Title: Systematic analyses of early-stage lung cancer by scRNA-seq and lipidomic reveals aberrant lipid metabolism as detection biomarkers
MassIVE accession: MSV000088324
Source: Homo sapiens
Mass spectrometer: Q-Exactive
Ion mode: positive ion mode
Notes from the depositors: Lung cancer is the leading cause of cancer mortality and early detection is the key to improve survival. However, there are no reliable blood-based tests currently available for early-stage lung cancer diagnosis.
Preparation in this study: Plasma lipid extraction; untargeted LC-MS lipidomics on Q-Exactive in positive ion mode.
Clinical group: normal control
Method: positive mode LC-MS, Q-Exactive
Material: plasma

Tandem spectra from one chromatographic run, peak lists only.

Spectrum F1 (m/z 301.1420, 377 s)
peak_mz = [57.9730, 86.8816, 91.9319, 102.0924, 106.0659, 301.1421];
ab = [2, 2, 3, 3, 11, 100];

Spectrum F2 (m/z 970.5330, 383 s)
peak_mz = [86.0972, 91.9318, 104.1070, 115.9807, 125.0003, 184.0738, 185.0773, 260.1747, 333.1736, 350.9305, 351.4202, 355.0801, 357.0646, 369.2031, 369.6774, 513.3452, 584.6899, 592.4611, 612.1534, 938.5747, 970.5372];
ab = [22, 1, 1, 1, 9, 100, 6, 1, 1, 1, 1, 1, 1, 1, 1, 1, 1, 1, 1, 5, 20];

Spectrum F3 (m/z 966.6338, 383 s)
peak_mz = [86.0969, 91.9306, 124.9999, 141.0323, 184.0733, 188.0840, 203.1070, 219.1022, 219.1742, 259.1488, 259.1696, 260.1732, 386.8112, 440.1131, 631.8210, 955.9777];
ab = [1, 2, 1, 1, 9, 2, 17, 3, 10, 2, 100, 10, 2, 1, 1, 1];

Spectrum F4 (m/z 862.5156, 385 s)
peak_mz = [60.0817, 86.0972, 91.9274, 91.9331, 104.1079, 125.0002, 184.0738, 185.0773, 862.5122];
ab = [3, 18, 1, 4, 1, 10, 100, 2, 13];

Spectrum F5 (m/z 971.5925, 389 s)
peak_mz = [86.0972, 91.9296, 107.9539, 125.0003, 184.0739, 185.0773, 198.8258, 219.1743, 413.7567, 489.4143, 858.4270, 859.4543, 869.5094, 896.5063, 897.5121, 898.5203, 938.5773];
ab = [22, 5, 2, 11, 100, 7, 2, 3, 2, 2, 2, 2, 2, 2, 15, 3, 3];

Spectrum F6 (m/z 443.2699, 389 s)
peak_mz = [57.0707, 59.0613, 60.0646, 62.0610, 71.0866, 81.0705, 85.1017, 88.1127, 90.9772, 91.9283, 91.9345, 111.0454, 138.0003, 176.0473, 239.7967, 284.2652, 285.2673, 323.2232, 341.2375, 342.3290, 359.2485, 443.2712];
ab = [2, 100, 3, 2, 3, 3, 2, 5, 2, 9, 6, 2, 2, 2, 2, 3, 3, 2, 11, 2, 2, 3];

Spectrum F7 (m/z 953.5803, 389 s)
peak_mz = [86.0971, 91.9322, 103.0166, 105.9546, 125.0002, 132.8651, 184.0739, 185.0761, 203.1072, 259.1692, 260.1729, 261.1771, 317.8636, 362.6967, 367.1880, 590.3173, 675.3799, 953.5804];
ab = [12, 14, 3, 4, 7, 3, 100, 4, 11, 36, 24, 6, 3, 3, 4, 4, 4, 92];

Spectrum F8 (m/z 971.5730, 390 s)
peak_mz = [71.0739, 86.0972, 91.9327, 107.9468, 107.9538, 108.0585, 108.0652, 125.0002, 184.0738, 185.0779, 219.1760, 408.0098, 485.7502, 498.2596, 721.1285, 857.4428, 858.4532, 859.4607, 897.5099, 898.5177, 938.5878, 971.5671];
ab = [2, 12, 4, 2, 3, 1, 1, 12, 74, 5, 4, 1, 1, 1, 1, 1, 2, 2, 15, 6, 2, 100];

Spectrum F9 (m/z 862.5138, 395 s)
peak_mz = [60.0816, 86.0972, 91.9327, 104.1075, 125.0002, 184.0739, 185.0771, 862.5191];
ab = [4, 18, 5, 1, 11, 100, 3, 10];

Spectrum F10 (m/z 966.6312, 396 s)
peak_mz = [83.0499, 86.0972, 91.9286, 91.9345, 125.0002, 161.0968, 163.0392, 163.1119, 175.1122, 184.0737, 185.0780, 188.0837, 203.1072, 219.1021, 219.1747, 220.1047, 259.1696, 260.1732, 267.1224, 745.3981, 876.5360, 930.5385];
ab = [1, 9, 2, 1, 4, 1, 11, 4, 1, 44, 1, 3, 22, 19, 9, 1, 100, 15, 1, 2, 1, 2];

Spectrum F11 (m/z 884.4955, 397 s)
peak_mz = [74.0789, 86.0972, 91.9330, 115.9510, 124.9995, 146.9821, 184.0738, 185.0770, 227.9347, 350.9126, 383.9342, 516.1202, 611.4691, 629.4775, 630.4792, 689.4019, 715.9645, 825.4148, 848.5173, 884.4948];
ab = [3, 62, 16, 3, 6, 38, 100, 7, 4, 4, 4, 4, 9, 64, 20, 5, 5, 7, 6, 56];

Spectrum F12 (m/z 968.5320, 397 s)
peak_mz = [71.0738, 86.0972, 91.9304, 98.9845, 104.1072, 125.0003, 163.0396, 184.0738, 185.0781, 203.1065, 219.1020, 219.1752, 220.1062, 259.1698, 260.1732, 261.1767, 968.5334];
ab = [2, 22, 2, 1, 2, 11, 1, 100, 4, 4, 3, 1, 2, 17, 9, 1, 16];

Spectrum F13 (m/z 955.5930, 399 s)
peak_mz = [86.0972, 91.9293, 125.0003, 184.0738, 185.0780, 203.1084, 219.1747, 220.1795, 259.1702, 301.1780, 357.2036, 369.2042, 371.2204, 427.2486, 443.2402, 473.2521, 677.4042, 678.4115, 703.4188, 734.4371, 955.5933];
ab = [6, 1, 4, 29, 2, 1, 10, 1, 2, 4, 1, 7, 1, 2, 3, 2, 6, 2, 4, 1, 100];

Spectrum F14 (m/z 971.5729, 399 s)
peak_mz = [71.0736, 86.0972, 98.9849, 104.1073, 107.9548, 125.0003, 184.0739, 185.0774, 219.1757, 301.1790, 369.2063, 858.4529, 859.4675, 869.5222, 896.5153, 897.5153, 898.5152, 915.5342, 938.5878, 939.5809, 971.5696];
ab = [2, 23, 3, 2, 2, 12, 100, 5, 2, 1, 2, 2, 2, 2, 1, 9, 4, 2, 4, 1, 50];

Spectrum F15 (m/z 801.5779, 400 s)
peak_mz = [56.9658, 91.9321, 112.9915, 131.0019, 149.0124, 184.0738, 323.2257, 324.2285, 341.2370, 342.2404, 359.2475, 360.2517, 364.2523, 397.2627, 415.2740, 443.2687, 444.2721, 663.5272, 664.5237, 681.5342, 755.5716, 756.5704];
ab = [2, 1, 1, 3, 2, 2, 28, 3, 100, 11, 30, 3, 2, 7, 8, 43, 6, 5, 2, 3, 4, 2];

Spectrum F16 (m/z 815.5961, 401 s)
peak_mz = [56.9657, 86.0971, 91.9314, 98.9762, 131.0020, 149.0123, 184.0738, 323.2258, 324.2278, 341.2370, 342.2411, 359.2475, 360.2514, 364.2526, 397.2629, 415.2738, 457.2847, 458.2884, 631.4888, 663.5226, 681.5373, 755.5834];
ab = [2, 2, 2, 2, 3, 3, 5, 26, 3, 100, 11, 32, 3, 3, 6, 6, 55, 7, 3, 4, 3, 3];

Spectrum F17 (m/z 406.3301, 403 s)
peak_mz = [81.0547, 99.0582, 99.0654, 291.2891, 347.3159, 360.3243, 364.3241, 365.3247, 366.3281, 406.3296];
ab = [2, 2, 9, 1, 1, 3, 3, 100, 21, 12];

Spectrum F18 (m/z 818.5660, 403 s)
peak_mz = [91.9342, 131.0020, 149.0126, 184.0737, 193.9980, 323.2256, 324.2285, 341.2371, 342.2404, 343.2422, 345.2290, 359.2473, 360.2504, 364.2510, 397.2622, 415.2729, 457.2834, 458.2883, 459.2910, 460.2584, 461.2651, 478.2714];
ab = [2, 3, 5, 3, 4, 28, 5, 100, 23, 6, 3, 33, 7, 3, 6, 3, 2, 7, 6, 61, 8, 3];

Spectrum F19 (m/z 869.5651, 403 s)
peak_mz = [86.0971, 91.9285, 131.0023, 184.0741, 323.2258, 324.2298, 341.2372, 342.2405, 359.2476, 360.2537, 364.2542, 397.2639, 398.2675, 415.2740, 417.2723, 511.2568, 512.2598, 529.2621, 663.5266, 869.5535];
ab = [1, 1, 1, 5, 29, 4, 100, 13, 30, 5, 3, 27, 3, 10, 1, 69, 10, 3, 1, 1];

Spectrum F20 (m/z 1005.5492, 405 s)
peak_mz = [86.0972, 104.1075, 107.8434, 125.0005, 184.0738, 259.1700, 260.1739, 341.2360, 527.2629, 664.3246, 691.3615, 706.3650, 733.3901, 748.4094, 969.5717, 969.7566, 970.5768];
ab = [4, 1, 1, 2, 15, 5, 1, 3, 3, 1, 2, 3, 1, 1, 100, 2, 44];

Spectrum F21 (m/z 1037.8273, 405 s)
peak_mz = [86.0972, 91.9320, 125.0002, 184.0738, 259.1699, 321.2100, 323.2260, 324.2303, 339.2214, 340.2250, 341.2372, 341.2697, 342.2394, 357.2310, 359.2476, 360.2505, 364.2520, 397.2643, 415.2751, 679.5199, 680.5229, 755.5705];
ab = [5, 7, 1, 15, 2, 30, 24, 4, 52, 5, 100, 2, 12, 5, 32, 2, 2, 5, 5, 97, 25, 5];

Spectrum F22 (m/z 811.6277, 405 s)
peak_mz = [83.0859, 86.0973, 91.9311, 123.1163, 125.0000, 184.0740, 186.9473, 241.3011, 246.7218, 328.7958, 329.6845, 341.2383, 341.3032, 381.2987, 453.2555, 453.3201, 454.3239, 709.5753, 774.5153];
ab = [1, 3, 12, 1, 2, 15, 3, 1, 2, 1, 1, 2, 3, 2, 3, 100, 18, 2, 2];

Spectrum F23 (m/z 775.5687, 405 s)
peak_mz = [71.0863, 133.0352, 151.0011, 169.0114, 184.0740, 237.1361, 341.2377, 343.2719, 361.2805, 362.2842, 389.2762, 398.2773, 399.2966, 400.2994, 568.4323, 568.9274, 569.4300, 647.5430, 665.5563, 666.5624, 739.5958, 740.5972];
ab = [3, 14, 41, 16, 12, 4, 10, 14, 55, 12, 5, 3, 100, 25, 19, 9, 4, 3, 26, 4, 14, 3];

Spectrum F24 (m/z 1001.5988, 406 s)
peak_mz = [86.0971, 91.9300, 184.0740, 188.0841, 203.1072, 204.1108, 259.1697, 260.1734, 381.2974, 643.2938, 644.2974, 684.3195, 927.5228];
ab = [2, 2, 7, 3, 8, 1, 40, 9, 3, 100, 25, 1, 1];

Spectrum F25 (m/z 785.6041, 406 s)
peak_mz = [86.0972, 91.9326, 95.0867, 133.0345, 143.0195, 151.0465, 161.0298, 162.0316, 184.0739, 341.2373, 341.3040, 343.2698, 361.2812, 362.2813, 378.2893, 399.2968, 400.2984, 427.2953, 427.7615, 428.2905, 665.5571, 739.5964];
ab = [7, 7, 2, 13, 3, 3, 100, 3, 33, 3, 3, 7, 33, 3, 6, 51, 9, 41, 3, 8, 14, 11];

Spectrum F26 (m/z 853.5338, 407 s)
peak_mz = [86.0971, 91.9302, 125.0000, 131.0017, 135.0311, 149.0126, 151.0765, 153.0412, 154.9423, 184.0738, 228.9688, 246.9801, 323.2278, 341.2369, 342.2404, 359.2484, 378.2903, 495.2323, 495.3377, 496.2335, 513.2370, 536.2573];
ab = [3, 3, 2, 7, 3, 10, 2, 3, 2, 25, 21, 31, 9, 37, 4, 11, 8, 100, 6, 14, 3, 2];

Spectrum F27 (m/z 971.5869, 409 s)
peak_mz = [86.0972, 91.9293, 104.1080, 125.0005, 184.0739, 185.0774, 219.1753, 301.1789, 369.2051, 677.3925, 857.4423, 858.4465, 859.4566, 869.5047, 896.5340, 897.5131, 898.5109, 914.5107, 915.5167, 938.5895, 939.5837, 971.5860];
ab = [16, 6, 1, 13, 100, 5, 6, 3, 7, 3, 2, 4, 3, 4, 3, 25, 10, 2, 4, 11, 5, 44];

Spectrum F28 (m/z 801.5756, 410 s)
peak_mz = [56.9658, 91.9330, 112.9915, 131.0020, 149.0125, 184.0738, 323.2254, 324.2296, 341.2370, 342.2404, 359.2475, 360.2510, 364.2520, 397.2637, 398.2674, 415.2736, 443.2686, 444.2732, 663.5292, 681.5369, 755.5693, 756.5731];
ab = [3, 1, 2, 2, 3, 2, 27, 2, 100, 11, 30, 3, 3, 8, 1, 8, 42, 7, 3, 3, 5, 2];

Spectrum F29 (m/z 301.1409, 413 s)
peak_mz = [91.9311, 102.0923, 106.0659, 301.1429];
ab = [16, 5, 17, 100];

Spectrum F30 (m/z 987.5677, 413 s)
peak_mz = [86.0972, 86.9320, 91.9310, 96.0860, 112.8405, 125.0004, 125.8294, 184.0739, 200.9116, 913.5030, 914.5024, 952.5111, 954.5547];
ab = [22, 2, 6, 2, 2, 10, 2, 100, 3, 18, 5, 3, 11];

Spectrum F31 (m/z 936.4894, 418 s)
peak_mz = [86.0973, 91.9313, 97.1159, 103.0575, 125.0003, 184.0738, 936.4871];
ab = [22, 4, 3, 3, 14, 100, 20];

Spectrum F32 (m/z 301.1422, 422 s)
peak_mz = [59.0612, 72.8754, 74.9576, 102.0920, 106.0656, 168.1363, 212.1831, 301.1423];
ab = [2, 2, 2, 3, 10, 2, 2, 100];

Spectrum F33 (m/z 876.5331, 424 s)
peak_mz = [73.0292, 86.0972, 91.9291, 125.0003, 168.0278, 184.0737, 185.0781, 222.1231, 326.2926, 645.3394, 781.4879, 816.6628];
ab = [1, 15, 2, 13, 2, 100, 3, 2, 2, 2, 3, 2];

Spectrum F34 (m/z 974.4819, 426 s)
peak_mz = [71.0742, 86.0972, 91.9284, 91.9330, 98.9851, 125.0007, 163.9268, 184.0492, 184.0739, 185.0778, 400.0067, 552.6460, 587.6543, 684.1134, 974.4833];
ab = [2, 27, 2, 2, 2, 12, 1, 2, 100, 2, 2, 2, 2, 2, 17];

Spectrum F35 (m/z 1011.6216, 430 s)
peak_mz = [86.0973, 88.9855, 91.9285, 91.9343, 184.0739, 219.1754, 220.1781, 246.9002, 469.9258, 520.1710, 900.9776, 934.9430, 1011.6203];
ab = [17, 3, 12, 8, 50, 29, 5, 4, 4, 4, 4, 5, 100];

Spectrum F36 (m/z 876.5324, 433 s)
peak_mz = [71.0741, 86.0972, 91.9307, 125.0004, 134.0970, 145.8875, 184.0495, 184.0740, 390.4689, 551.8609, 876.5363];
ab = [2, 18, 11, 12, 1, 2, 2, 100, 2, 1, 13];

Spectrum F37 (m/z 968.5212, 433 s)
peak_mz = [71.0735, 86.0972, 91.9320, 104.1075, 114.8902, 125.0003, 184.0739, 259.1710, 260.1735, 273.7794, 336.0483, 352.1597, 386.9004, 812.3132, 932.5350, 968.5144];
ab = [2, 27, 14, 3, 2, 11, 100, 4, 2, 2, 2, 3, 2, 2, 3, 13];

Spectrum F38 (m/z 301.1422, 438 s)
peak_mz = [82.9799, 91.9283, 102.0916, 106.0657, 203.9262, 289.7001, 301.1422];
ab = [2, 4, 4, 8, 2, 2, 100];

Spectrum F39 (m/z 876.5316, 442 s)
peak_mz = [74.9730, 86.0972, 91.9315, 104.1078, 111.0201, 125.0003, 184.0739, 280.7275, 353.6587, 381.0967, 437.2366, 582.5793, 876.5264];
ab = [2, 20, 2, 2, 2, 7, 100, 2, 2, 2, 2, 2, 11];

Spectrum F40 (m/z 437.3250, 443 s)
peak_mz = [50.9892, 53.9406, 57.0707, 80.9485, 91.9299, 102.1285, 382.8116, 437.3242];
ab = [3, 3, 3, 4, 13, 95, 4, 100];

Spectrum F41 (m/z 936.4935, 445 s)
peak_mz = [76.9568, 86.0973, 90.9528, 91.9281, 91.9342, 125.0005, 138.1335, 184.0739, 185.0760, 309.8651, 396.1055, 402.6673, 508.7934, 625.8271, 775.4818, 936.4879];
ab = [2, 21, 2, 8, 4, 13, 2, 100, 2, 2, 3, 3, 2, 2, 2, 15];

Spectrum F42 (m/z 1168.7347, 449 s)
peak_mz = [91.9288, 91.9338, 109.0325, 163.0394, 184.0732, 188.0837, 203.1071, 204.1103, 219.1020, 219.1749, 259.1697, 260.1728, 392.3231, 537.2091, 589.8361, 593.2743, 703.2756, 759.3399, 760.3383, 815.4059, 825.6055, 1168.7241];
ab = [2, 1, 1, 8, 1, 4, 17, 1, 8, 5, 100, 12, 1, 1, 1, 1, 2, 2, 1, 2, 1, 2];

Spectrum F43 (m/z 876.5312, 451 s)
peak_mz = [86.0972, 91.9321, 104.1075, 125.0003, 184.0738, 185.0773, 876.5265];
ab = [20, 2, 2, 10, 100, 3, 12];

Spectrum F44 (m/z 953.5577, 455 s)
peak_mz = [70.9856, 84.1131, 86.0973, 91.9293, 91.9354, 125.0003, 184.0739, 185.0773, 522.1439, 953.5535];
ab = [3, 3, 30, 32, 8, 5, 100, 5, 4, 80];

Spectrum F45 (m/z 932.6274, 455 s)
peak_mz = [86.0973, 91.9292, 184.0736, 188.0833, 191.1892, 203.1071, 259.1696, 260.1732, 284.7311];
ab = [3, 5, 9, 2, 1, 19, 100, 12, 1];

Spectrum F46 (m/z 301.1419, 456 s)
peak_mz = [59.0613, 91.9322, 93.0580, 102.0921, 106.0656, 301.1419];
ab = [4, 11, 3, 5, 6, 100];

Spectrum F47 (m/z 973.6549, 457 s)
peak_mz = [68.9030, 86.0971, 91.9317, 104.1079, 125.0003, 137.9058, 184.0737, 185.0767, 387.8877, 537.4659, 556.1144, 943.9167];
ab = [2, 25, 7, 2, 15, 2, 100, 4, 2, 2, 2, 2];

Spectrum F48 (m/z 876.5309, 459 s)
peak_mz = [71.0738, 86.0972, 104.1077, 125.0002, 184.0738, 185.0775, 876.5298];
ab = [2, 18, 2, 10, 100, 3, 12];

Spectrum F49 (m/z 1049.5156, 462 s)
peak_mz = [86.0971, 91.9316, 125.0000, 132.9053, 184.0736, 335.9594, 425.5080, 526.2909, 639.5625, 887.6872, 922.3296, 1049.5123];
ab = [5, 4, 2, 100, 22, 1, 1, 1, 1, 1, 1, 15];

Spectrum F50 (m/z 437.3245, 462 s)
peak_mz = [91.9323, 102.1283, 149.0239, 221.2202, 298.8066, 377.4398, 437.3237];
ab = [4, 100, 5, 3, 3, 4, 42];

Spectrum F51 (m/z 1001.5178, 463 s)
peak_mz = [84.9120, 86.0973, 91.9323, 125.0003, 184.0739, 213.1544, 223.2202, 437.3455, 446.2347, 456.3158, 792.2379, 919.6750, 1001.5181];
ab = [100, 16, 15, 7, 56, 2, 2, 2, 2, 2, 2, 2, 26];

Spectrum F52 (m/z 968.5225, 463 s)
peak_mz = [71.0735, 86.0972, 91.9309, 125.0004, 184.0738, 185.0770, 259.1707, 555.8512, 932.5506, 968.5157];
ab = [2, 22, 15, 13, 100, 6, 11, 2, 3, 14];

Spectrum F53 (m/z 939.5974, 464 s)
peak_mz = [83.0501, 86.0974, 91.9318, 125.0007, 163.1132, 184.0738, 203.1447, 219.1747, 220.1777, 301.1799, 631.4031, 661.4107, 939.5979];
ab = [1, 2, 1, 1, 1, 7, 1, 22, 2, 1, 1, 4, 100];

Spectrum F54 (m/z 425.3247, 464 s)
peak_mz = [59.0613, 88.1128, 89.1160, 90.9776, 91.9290, 365.1954, 425.3234];
ab = [3, 100, 9, 1, 1, 2, 19];

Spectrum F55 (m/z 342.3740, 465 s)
peak_mz = [57.0707, 58.0661, 59.0612, 62.0611, 69.0706, 71.0862, 95.0865, 103.8591, 154.9579, 283.2648, 301.1416, 302.1443, 303.2386, 324.3612, 342.3734];
ab = [4, 21, 2, 3, 3, 2, 2, 2, 2, 3, 100, 20, 2, 4, 45];

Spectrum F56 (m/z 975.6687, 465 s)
peak_mz = [86.0971, 91.9315, 113.0917, 125.0004, 174.8372, 184.0738, 975.6696];
ab = [26, 13, 4, 6, 3, 100, 6];

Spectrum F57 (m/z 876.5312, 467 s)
peak_mz = [86.0972, 91.9285, 104.1076, 125.0002, 184.0739, 185.0773, 876.5303];
ab = [18, 1, 2, 9, 100, 3, 12];

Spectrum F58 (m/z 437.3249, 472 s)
peak_mz = [50.9247, 88.1125, 89.0605, 91.9304, 102.1285, 437.3247];
ab = [1, 2, 3, 8, 56, 100];

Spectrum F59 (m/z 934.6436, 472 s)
peak_mz = [83.0499, 86.0972, 91.9301, 107.0498, 125.0003, 163.1121, 184.0739, 185.0756, 219.1749, 415.1757, 471.2382, 527.2982, 637.3033, 693.3631, 697.6467, 731.4097, 749.4114];
ab = [3, 21, 32, 13, 6, 21, 100, 5, 16, 22, 19, 15, 4, 5, 4, 5, 5];

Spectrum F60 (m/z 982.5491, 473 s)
peak_mz = [71.0739, 86.0971, 91.9324, 108.9669, 125.0006, 184.0738, 185.0211, 185.0773, 193.1763, 259.1702, 377.8254, 826.2823, 905.9655, 982.5347];
ab = [1, 24, 2, 2, 16, 100, 2, 2, 2, 6, 2, 2, 2, 10];
